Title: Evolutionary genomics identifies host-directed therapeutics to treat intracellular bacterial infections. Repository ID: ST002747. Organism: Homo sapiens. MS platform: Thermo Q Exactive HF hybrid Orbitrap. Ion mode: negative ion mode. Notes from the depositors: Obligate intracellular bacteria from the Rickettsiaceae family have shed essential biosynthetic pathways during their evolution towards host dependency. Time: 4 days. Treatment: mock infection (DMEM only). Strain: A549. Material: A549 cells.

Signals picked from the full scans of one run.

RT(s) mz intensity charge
315 551.4802 1.6e6 -
315 1573.1244 6.1e5 -
315 226.0539 4.7e5 -
316 508.4736 1.1e6 1
316 682.2839 1.2e6 -
317 571.4697 8.9e5 -
317 823.5624 6.8e5 -
317 830.3407 7.1e5 -
317 544.4507 4.6e5 -
317 1478.0555 3.5e5 -
318 301.7964 1.0e6 -
318 742.5406 1.0e6 -
318 1452.0415 6.3e5 1
318 746.5811 4.6e5 -
318 689.5604 4.2e5 -
318 1534.1066 1.5e6 1
318 836.5449 1.1e6 1
318 265.1480 7.2e5 -
318 309.2802 4.6e5 -
318 1496.1478 4.5e5 -
318 1531.1053 4.6e5 -
318 797.5549 4.1e5 -
318 793.5350 4.0e5 -
318 790.1605 2.8e5 -
319 772.5516 1.7e6 -
319 662.4777 1.6e6 1
319 824.5456 9.9e5 1
319 862.5584 5.3e5 -
319 1505.0912 5.3e5 1
319 766.5413 2.8e5 -
319 312.1723 2.1e5 -
319 670.4832 9.7e5 1
319 696.4987 5.9e5 -
319 297.1528 4.7e5 -
319 726.5108 4.5e5 -
319 1479.0560 4.1e5 -
319 913.5290 3.4e5 -
319 741.5648 3.1e5 -
319 732.4837 3.1e5 -
320 939.5972 6.8e5 1
